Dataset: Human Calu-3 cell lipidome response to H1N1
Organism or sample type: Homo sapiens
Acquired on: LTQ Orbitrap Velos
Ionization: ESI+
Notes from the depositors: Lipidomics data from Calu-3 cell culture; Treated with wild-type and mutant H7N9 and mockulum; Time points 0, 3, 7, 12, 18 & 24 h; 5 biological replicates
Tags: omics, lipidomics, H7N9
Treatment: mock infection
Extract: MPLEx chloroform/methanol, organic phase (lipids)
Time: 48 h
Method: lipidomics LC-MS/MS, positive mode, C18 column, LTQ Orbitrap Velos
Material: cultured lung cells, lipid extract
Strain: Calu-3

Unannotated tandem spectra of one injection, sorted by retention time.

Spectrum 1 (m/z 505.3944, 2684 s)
497.435;10.8
496.765;21.5
489.160;8.1
488.387;32.8
487.493;100.0
477.177;9.1
469.389;7.7
463.515;8.1
461.707;11.7
460.408;7.5
447.875;8.1
446.227;22.7
445.314;19.3
433.159;7.5
429.269;8.5
420.995;5.3
413.380;6.6
407.354;14.9
393.251;10.8
369.325;13.5
297.091;5.2
193.104;7.4

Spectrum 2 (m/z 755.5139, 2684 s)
601.508;6.8
572.462;16.7
571.465;10.2
527.472;22.3
450.216;6.3
401.373;6.3
339.285;30.4
337.269;58.8
263.233;10.8
185.074;9.1
184.071;100.0
155.008;74.7
146.980;29.6
135.115;13.3
133.099;5.2
123.115;11.8
121.099;6.4
109.100;12.6
107.084;5.4
98.983;12.5
97.100;6.7
95.084;14.5

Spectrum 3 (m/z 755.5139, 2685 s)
740.186;3.2
738.382;10.4
737.571;100.0
734.769;2.9
696.542;37.1
695.508;40.1
681.546;43.8
670.396;2.9
663.473;20.4
635.436;2.8
626.262;4.0
601.661;10.2
583.471;9.0
572.000;3.2
569.458;2.9
555.460;4.8
527.640;3.3
509.662;3.6
419.280;3.4
344.088;3.3
339.339;13.5
337.288;31.9

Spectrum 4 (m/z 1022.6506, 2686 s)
1005.527;8.8
1004.635;100.0
964.620;4.9
962.482;5.7
938.824;2.3
937.629;2.0
936.879;4.1
903.656;13.5
899.741;3.3
881.536;2.8
879.738;8.6
860.615;7.5
842.692;9.5
818.581;2.0
536.596;6.5
518.499;22.4
463.296;2.7
461.313;3.5

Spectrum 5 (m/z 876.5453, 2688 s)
859.640;51.7
858.695;77.3
833.360;20.5
819.404;32.3
818.691;100.0
817.597;99.7
816.680;28.0
802.463;19.1
796.252;36.5
791.689;75.6
789.527;64.8
778.823;18.6
774.964;36.8
766.356;20.2
756.080;25.6
735.449;25.1
691.742;35.0
678.607;29.2
647.976;20.8
577.408;39.9
523.356;25.0
229.774;17.6

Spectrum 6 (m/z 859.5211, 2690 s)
599.484;5.7
577.501;21.0
576.500;6.7
575.495;4.6
313.269;2.3
285.019;22.6
284.018;32.8
283.015;100.0
265.004;2.6
263.254;2.6
262.248;3.7
185.074;6.2
184.071;55.4

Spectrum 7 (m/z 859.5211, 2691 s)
842.740;9.6
841.527;14.0
697.568;4.9
617.635;13.7
599.610;83.3
598.597;29.1
597.563;12.6
577.589;32.6
576.640;16.8
575.549;13.2
535.565;17.0
523.197;4.7
521.221;7.1
517.588;12.1
516.542;10.3
505.080;5.2
504.059;5.1
503.338;6.4
284.926;14.2
283.989;35.9
283.057;100.0
184.111;10.0

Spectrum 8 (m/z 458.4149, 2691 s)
458.415;53.3
440.405;4.0
325.306;49.5
174.147;100.0
156.136;16.9
116.106;3.1
98.095;4.0

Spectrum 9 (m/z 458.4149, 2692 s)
441.476;2.9
440.434;10.5
326.349;4.5
325.332;100.0
174.104;62.7
156.121;4.9

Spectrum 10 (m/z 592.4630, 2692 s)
592.462;41.7
184.071;17.6
124.998;3.7
104.106;100.0

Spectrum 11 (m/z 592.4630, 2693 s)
584.468;11.9
583.845;24.0
575.424;87.6
574.301;100.0
557.641;15.9
556.933;25.0
550.530;11.6
535.356;13.8
534.439;26.3
533.502;29.2
532.874;9.3
532.199;20.1
531.341;12.5
515.480;21.4
505.238;11.2
472.246;8.5
451.409;62.2
364.271;27.7
349.224;8.2
319.185;13.7
280.182;19.3
184.002;8.2

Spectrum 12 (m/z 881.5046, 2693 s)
881.494;2.3
639.487;2.4
621.477;14.6
599.495;10.9
415.217;2.2
313.270;9.7
286.987;3.0
283.015;100.0
265.005;4.6
203.050;2.7

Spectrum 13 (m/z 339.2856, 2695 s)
339.285;100.0
265.249;5.2
247.239;4.9
177.161;2.2
165.161;1.6
163.146;3.8
153.126;2.3
151.146;1.9
149.131;6.7
139.110;3.3
135.115;11.2
125.095;2.2
123.115;5.1
121.100;11.5
111.116;5.9
111.079;2.5
109.100;9.5
107.084;4.6
97.100;10.3
97.064;2.6
95.084;13.0
93.069;3.5

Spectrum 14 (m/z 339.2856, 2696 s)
322.348;35.4
321.208;61.2
303.376;9.5
297.192;5.3
281.261;8.6
279.137;13.3
265.248;100.0
247.248;49.8
241.201;6.8
185.225;6.0
181.118;4.7
169.139;4.4
167.101;7.2
149.125;11.2
139.156;9.4
135.124;24.1
125.124;8.0
121.104;10.5
115.140;3.8
109.072;17.3
93.052;5.8
81.101;5.8

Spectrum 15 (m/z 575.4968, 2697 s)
575.496;100.0
265.249;23.1
247.239;8.7
237.219;22.3
219.208;11.0
177.162;2.8
163.146;7.7
153.125;6.2
151.146;4.8
149.131;19.6
139.110;3.1
137.131;12.0
135.115;47.3
123.115;19.1
121.100;47.9
111.116;15.8
111.079;4.9
109.100;32.9
107.084;12.5
97.100;27.3
95.085;53.7
93.069;12.3

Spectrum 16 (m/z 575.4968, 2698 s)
575.501;100.0
557.549;4.2
519.567;4.8
501.561;11.9
339.364;3.8
321.228;14.8
319.291;3.0
293.171;7.2
266.299;3.2
265.208;55.1
263.222;3.4
247.196;11.5
237.140;36.6
219.236;8.7
165.158;2.2
163.071;3.1
153.070;2.6
151.155;3.6
149.125;5.8
137.128;3.5
135.014;8.9
121.028;3.2

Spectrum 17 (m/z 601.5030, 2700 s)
601.504;55.1
315.276;49.5
314.273;100.0
313.270;45.2
204.180;17.7
203.177;19.4
135.115;13.9
133.100;27.8
123.115;16.4
121.100;21.7
120.088;19.8
119.084;38.2
117.069;12.4
110.103;13.6
109.100;43.8
107.084;12.4
105.069;30.3
97.100;14.1
96.088;21.5
95.084;64.8
93.069;24.0
91.053;35.2

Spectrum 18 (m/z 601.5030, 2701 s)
592.495;2.5
583.711;4.7
583.078;2.9
557.494;3.4
545.582;4.8
541.230;4.0
527.537;4.1
503.459;2.7
360.260;2.3
326.332;2.8
315.250;62.4
314.337;100.0
313.303;58.6
271.210;3.2
270.221;8.6
269.229;4.4
227.148;3.8
203.136;3.5
189.028;2.4
177.138;2.4
175.210;3.5
159.094;3.5

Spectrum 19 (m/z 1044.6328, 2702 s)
883.659;19.6
882.635;100.0

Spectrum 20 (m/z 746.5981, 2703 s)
729.519;7.9
728.591;13.0
719.341;5.6
687.599;4.4
686.410;3.8
605.631;5.6
604.369;2.5
561.589;2.7
547.405;4.2
383.216;10.1
364.246;19.8
183.997;100.0

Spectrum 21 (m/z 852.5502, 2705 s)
834.816;28.7
825.059;19.2
812.614;26.1
793.612;100.0
792.560;40.7
767.605;19.6
765.665;32.6
740.474;19.3
735.473;16.0
729.777;24.6
708.158;16.3
643.764;15.4
634.525;77.7
589.687;17.0
570.414;18.7
484.571;16.1
472.357;30.9
457.401;25.3
443.496;29.2
434.356;20.9
287.012;34.3
184.166;22.0

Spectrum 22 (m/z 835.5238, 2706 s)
818.655;11.0
817.733;64.1
805.806;33.6
793.738;19.1
792.542;19.4
777.877;12.5
776.720;67.8
761.458;16.6
750.630;64.7
749.437;24.9
748.661;100.0
747.489;29.5
737.983;18.5
718.407;32.6
694.502;21.7
650.559;16.4
647.639;16.1
575.566;22.3
551.807;15.7
542.279;30.6
478.245;16.6
358.027;12.5

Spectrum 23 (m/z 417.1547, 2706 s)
417.154;100.0
361.092;11.3
305.030;5.2
279.111;5.2
271.202;1.3
241.059;1.2
229.000;26.1
223.049;6.1
215.140;5.0
215.081;1.0
210.989;1.1
193.039;0.7
189.162;2.0
165.029;2.4
161.131;2.1
159.079;1.8
159.018;1.0
147.115;19.2
147.019;1.5
133.100;1.2
117.009;1.3
91.053;1.4

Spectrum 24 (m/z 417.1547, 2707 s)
399.337;3.9
361.115;100.0
335.182;48.6
305.028;22.9
279.095;56.1
271.150;7.5
228.980;14.7
223.094;15.9
215.110;18.5
211.022;2.2
193.072;2.1
187.152;2.8
165.007;3.0
159.091;4.5
147.063;2.7

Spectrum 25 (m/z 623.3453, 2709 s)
623.337;100.0
605.421;2.2
567.272;18.1
566.277;3.7
481.132;8.1
417.172;43.6
416.181;40.2
415.183;18.9
339.199;10.0
338.210;9.4
337.183;6.4
282.155;2.9
241.099;2.2
240.057;5.5
239.143;6.3
230.061;3.1
229.107;5.6
226.068;6.1
224.964;7.7
207.211;2.5
173.126;2.7
161.051;2.3

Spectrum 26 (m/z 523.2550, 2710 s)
253.119;2.0
215.080;13.7
159.078;100.0
159.019;19.2
147.079;2.6
145.063;3.9
144.055;2.3
141.068;2.1
133.063;4.0
131.084;14.3
131.048;4.2
121.063;2.7
117.068;4.4
107.048;41.1

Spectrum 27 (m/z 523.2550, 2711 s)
505.486;8.6
504.827;8.1
467.246;6.5
465.358;2.4
271.058;3.8
253.040;39.3
214.979;47.9
158.994;100.0
144.030;4.8
140.986;3.0
131.010;6.2

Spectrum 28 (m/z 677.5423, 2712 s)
186.075;12.8
185.074;28.4
184.071;100.0

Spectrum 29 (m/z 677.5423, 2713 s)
660.515;3.9
659.598;46.7
650.607;3.1
647.677;2.8
622.415;5.6
617.720;3.3
617.034;4.5
599.564;5.9
569.425;2.2
563.655;3.2
533.525;3.4
477.256;2.0
473.555;2.7
375.178;3.5
373.422;2.3
341.191;2.3
338.133;2.1
229.965;2.6
188.094;2.4
186.034;14.1
185.086;41.6
184.054;100.0

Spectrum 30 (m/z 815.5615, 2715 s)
798.528;16.8
797.727;100.0
772.417;16.3
758.130;13.3
756.713;31.1
741.709;11.3
731.387;12.6
726.886;14.9
713.618;14.8
697.437;13.2
676.685;16.1
674.597;21.9
632.447;11.6
621.839;10.7
606.529;10.9
561.187;13.6
518.421;14.6
493.392;12.9
461.265;16.0
429.151;12.0
414.438;12.4
184.076;34.8

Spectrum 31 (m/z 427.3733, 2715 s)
407.225;2.1
371.253;41.6
367.241;2.5
324.322;3.7
315.192;24.6
219.173;3.3
203.102;2.7
163.109;6.3
155.890;2.1
147.064;3.0
135.042;6.6
129.053;35.4
111.043;100.0
109.952;2.2
109.100;2.8
101.059;70.6
95.084;3.3

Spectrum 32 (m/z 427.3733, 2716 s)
410.315;4.2
409.312;81.4
371.241;15.5
287.184;26.1
269.118;100.0
141.069;2.6
128.975;14.7
111.111;3.6

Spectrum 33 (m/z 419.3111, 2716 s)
363.096;5.6
340.857;3.3
330.122;3.7
257.858;3.3
231.004;9.8
229.000;7.8
216.148;2.9
166.030;3.7
164.944;3.1
152.955;3.1
149.021;100.0
147.115;8.2
135.078;4.2
132.982;3.2
130.952;3.2
109.100;4.6
108.036;3.1
106.889;3.8

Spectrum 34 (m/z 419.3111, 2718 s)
410.471;3.9
403.937;2.4
402.235;4.9
401.252;20.8
373.173;3.1
363.206;6.0
359.149;4.2
357.919;2.2
337.163;4.0
293.199;36.3
289.249;2.7
281.143;2.9
279.188;2.6
275.077;100.0
274.043;6.8
265.265;6.1
261.193;3.9
149.031;13.8
127.061;51.0
71.105;3.1

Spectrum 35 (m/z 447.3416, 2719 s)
307.114;100.0
289.001;60.8
166.900;7.3
148.992;4.8
141.043;61.8
99.066;8.0
85.053;16.5
83.026;4.0

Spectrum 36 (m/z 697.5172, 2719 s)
697.517;3.3
638.444;43.0
514.453;100.0
492.472;3.0
474.460;2.8
146.980;14.9

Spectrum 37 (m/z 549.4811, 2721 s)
549.481;100.0
377.392;9.0
313.268;5.9
265.249;9.3
247.239;4.5
239.234;7.0
237.219;11.4
219.208;7.8
211.203;10.8
151.146;6.4
149.131;14.7
137.131;15.3
135.115;32.3
123.115;27.7
121.100;35.3
117.009;9.9
111.116;15.8
109.100;47.4
107.084;10.7
97.100;31.8
95.085;66.7
93.069;9.5

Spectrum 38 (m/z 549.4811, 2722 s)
549.481;100.0
541.526;4.3
540.770;15.7
532.392;9.5
531.422;51.0
519.341;15.0
513.415;4.5
493.415;8.1
491.270;9.1
489.527;4.3
475.431;15.6
395.482;4.7
341.325;4.5
313.353;37.6
293.211;4.4
265.221;32.0
239.201;11.9
237.232;28.0
219.194;8.5
211.149;18.5
149.127;7.6
121.095;4.4

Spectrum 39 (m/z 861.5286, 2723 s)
844.409;20.9
843.514;47.5
818.495;12.9
803.651;11.2
802.611;11.3
801.397;17.4
776.540;9.2
765.614;9.3
720.391;10.2
702.218;11.7
699.925;20.7
685.468;9.1
676.925;16.3
629.387;15.4
605.540;10.4
601.602;100.0
600.540;55.0
599.526;35.7
523.206;15.9
521.384;18.2
498.218;8.7
283.998;14.0

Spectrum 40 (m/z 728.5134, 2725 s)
719.077;6.9
711.488;6.1
710.341;11.9
698.560;2.6
692.463;4.1
685.778;2.3
684.217;4.1
671.185;2.2
670.240;3.7
669.461;24.7
668.520;13.3
631.603;2.3
609.622;4.1
608.298;2.9
571.263;2.3
567.604;2.9
550.675;2.5
545.443;3.1
511.434;6.7
494.364;4.7
339.335;2.5
184.033;100.0

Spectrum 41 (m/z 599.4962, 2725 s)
599.495;36.4
367.280;11.6
313.270;100.0
239.234;10.1
203.177;20.4
171.115;7.1
147.115;11.1
145.099;6.0
137.131;9.0
133.100;19.5
131.084;9.8
123.115;13.1
121.100;10.2
119.084;30.9
117.068;10.6
109.100;25.1
107.084;10.2
105.069;21.4
97.100;7.9
95.084;41.6
93.069;15.8
91.053;22.5

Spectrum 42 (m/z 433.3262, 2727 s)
322.912;4.6
320.915;5.9
212.944;3.4
210.947;31.4
208.950;23.6
149.022;3.4
98.983;100.0

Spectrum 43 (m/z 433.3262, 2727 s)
416.401;2.9
415.388;3.8
323.927;2.9
322.899;64.4
321.996;4.4
320.891;100.0
319.029;8.8
293.208;2.2
289.057;7.7
275.143;12.4
210.878;8.8
208.980;6.3
148.957;4.0
141.063;5.7
127.047;2.8
99.028;2.3

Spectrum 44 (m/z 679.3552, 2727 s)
518.942;2.2
187.079;9.6
186.075;39.0
185.074;36.3
184.071;100.0

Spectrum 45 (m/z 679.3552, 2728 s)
662.508;65.2
661.437;48.0
660.611;17.9
648.697;4.9
643.571;8.3
636.825;3.0
621.398;18.5
617.700;4.1
616.708;2.7
603.546;6.8
553.373;2.7
533.572;4.0
483.426;4.2
465.088;3.2
353.120;2.6
310.158;3.0
309.255;5.3
272.715;2.6
187.089;9.9
186.039;38.8
185.019;43.2
184.020;100.0

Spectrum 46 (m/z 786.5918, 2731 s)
768.581;26.2
727.570;7.7
699.540;2.4
645.505;19.8
603.399;4.5
601.531;4.1
599.486;3.6
568.405;4.7
522.443;3.6
505.093;2.1
186.228;2.1
183.954;100.0

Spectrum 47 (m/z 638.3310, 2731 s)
582.237;33.6
581.239;3.7
526.175;8.0
525.170;2.4
514.452;100.0
511.477;2.0
492.470;3.9
474.465;2.7
468.190;2.1
394.090;2.6
393.080;3.1
283.262;2.8
186.075;12.7
185.074;21.1
184.071;76.1
154.839;2.1
146.980;23.2

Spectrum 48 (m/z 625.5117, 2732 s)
625.511;100.0
339.285;90.5
265.249;14.4
203.177;19.3
159.115;13.0
149.131;14.8
147.115;16.6
145.099;18.1
135.115;28.1
133.100;35.0
131.084;30.1
123.115;23.3
121.100;49.1
119.084;46.8
117.069;22.1
109.100;50.1
107.084;29.4
105.069;33.3
97.100;24.1
95.085;80.8
93.069;36.0
91.053;38.6

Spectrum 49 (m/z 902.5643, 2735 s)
842.249;3.2
817.491;14.2
803.009;2.8
794.312;3.1
735.075;3.3
681.379;3.0
656.395;2.6
647.245;5.4
634.563;2.9
485.195;5.2
417.256;3.8
372.292;3.0
325.920;3.7
314.761;3.2
308.743;3.5
304.998;5.1
286.987;100.0
261.021;3.1
184.071;29.6
163.099;2.9
96.110;2.6
92.953;2.5

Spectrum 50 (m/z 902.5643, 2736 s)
885.600;17.4
884.643;15.7
874.453;2.8
846.539;2.8
844.560;10.4
843.787;4.0
817.743;8.9
808.961;2.8
799.460;2.9
757.241;2.7
741.495;3.8
719.393;3.1
647.425;10.0
639.630;14.7
625.495;3.7
623.134;3.8
593.490;4.0
566.603;4.1
543.755;4.5
532.551;3.7
485.387;4.3
286.962;100.0

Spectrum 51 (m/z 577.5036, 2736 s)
577.497;5.6
150.134;5.6
149.130;11.2
137.131;10.1
136.118;11.7
135.115;29.8
133.099;6.3
124.119;9.5
123.115;25.7
122.103;13.3
121.100;36.6
111.116;8.3
110.103;17.0
109.100;58.7
107.084;18.3
98.103;6.9
97.100;24.8
96.088;24.9
95.084;100.0
94.072;6.9
93.069;27.2
91.053;6.4

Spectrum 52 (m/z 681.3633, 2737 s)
641.688;6.5
623.361;6.0
622.471;6.9
586.182;5.5
492.677;5.7
472.942;5.2
283.259;8.4
274.944;5.3
200.934;4.8
186.075;7.8
185.075;15.0
184.071;100.0
172.144;5.1
133.085;11.5

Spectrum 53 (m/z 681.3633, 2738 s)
664.475;100.0
663.441;13.8
660.216;6.9
651.394;8.8
645.290;7.1
639.583;13.7
623.711;14.1
622.648;11.2
621.312;55.7
547.244;11.2
533.530;8.1
521.356;5.7
504.656;5.4
497.438;6.7
395.253;9.4
347.189;6.8
338.101;6.9
323.398;7.7
298.244;6.1
283.337;11.8
219.104;66.5
184.007;17.9

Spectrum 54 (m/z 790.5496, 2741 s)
773.427;10.4
772.612;58.4
770.840;5.5
755.344;4.8
747.556;17.0
731.662;26.0
730.564;4.4
719.543;7.4
694.557;5.1
667.452;7.5
649.619;8.8
607.477;4.5
606.448;7.1
605.587;100.0
591.188;9.7
543.575;4.2
524.312;4.0
493.442;6.1
405.185;3.7
186.907;3.9
185.133;6.2
184.104;27.7

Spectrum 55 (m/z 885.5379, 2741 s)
847.781;2.6
731.515;2.6
625.511;29.9
434.783;2.7
413.425;2.4
385.679;2.2
369.272;5.7
343.260;6.0
339.286;9.0
325.096;2.1
313.264;3.6
289.273;2.4
287.233;3.6
285.021;4.8
283.016;11.4
269.224;3.6
242.790;2.5
203.019;2.1
189.163;2.4
185.075;11.8
184.071;100.0
169.852;2.3

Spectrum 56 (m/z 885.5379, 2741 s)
867.327;2.5
843.459;2.5
841.015;2.2
826.712;2.9
814.746;2.6
798.533;3.0
731.570;14.5
626.677;3.5
625.612;100.0
624.370;3.0
623.404;8.5
547.336;4.0
369.191;4.0
343.414;2.2
283.013;4.3
184.059;9.2

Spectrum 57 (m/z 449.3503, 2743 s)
441.465;9.3
433.131;8.3
432.304;15.8
431.355;41.8
405.488;5.1
393.102;37.3
391.386;7.3
389.320;7.4
309.178;99.3
308.237;58.8
307.157;36.1
291.200;70.1
290.142;81.0
289.121;32.6
166.972;5.0
151.077;5.0
149.068;6.7
143.107;19.9
142.143;97.6
141.140;100.0
100.108;13.8
99.120;17.3

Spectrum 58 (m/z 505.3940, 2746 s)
496.806;39.2
488.377;36.4
487.383;100.0
473.429;16.7
459.226;12.5
457.208;11.0
446.289;13.8
445.342;25.1
427.773;9.8
420.958;13.3
417.271;11.8
404.702;13.5
397.235;17.9
393.380;16.9
374.382;19.3
332.784;11.9
313.214;12.7
301.329;14.7
290.131;13.4
231.260;10.3
207.173;9.6
151.088;16.9

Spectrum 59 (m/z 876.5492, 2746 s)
867.332;25.5
860.043;59.2
858.879;100.0
845.148;19.2
831.525;21.5
817.732;63.4
816.341;55.3
800.715;17.1
791.565;80.2
789.587;16.5
775.439;18.3
756.539;19.6
731.723;26.5
698.645;16.5
659.534;21.2
620.390;20.3
616.623;48.9
597.579;17.5
577.736;23.6
574.551;20.4
521.077;29.1
307.183;16.3

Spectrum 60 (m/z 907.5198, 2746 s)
665.503;2.2
647.492;15.4
625.510;10.9
339.285;8.1
283.015;100.0
265.005;4.4
203.050;2.3

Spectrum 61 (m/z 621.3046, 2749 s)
509.179;17.6
453.117;22.1
433.149;100.0
415.175;58.8
377.087;23.7
337.188;14.0
335.173;10.2
321.024;17.2
295.142;22.3
285.158;10.5
281.127;10.5
279.111;35.0
271.202;50.5
244.994;32.9
239.080;34.7
229.096;58.7
225.064;52.5
223.049;57.5
215.140;29.2
161.094;24.2
159.078;15.0
147.115;45.3

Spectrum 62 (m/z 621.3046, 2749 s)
565.358;65.2
509.235;22.4
453.221;3.4
434.132;2.7
433.153;43.6
415.159;100.0
377.156;3.9
351.225;3.6
337.173;9.0
335.162;11.2
295.175;18.4
285.288;4.4
281.222;3.0
279.193;3.1
271.226;10.5
245.041;3.0
241.180;5.6
239.102;5.0
229.050;4.1
225.034;15.5
207.060;3.7
161.087;3.6

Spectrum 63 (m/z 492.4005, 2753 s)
474.480;12.0
450.270;2.2
447.335;100.0
446.177;3.7
432.301;2.3
270.229;2.7
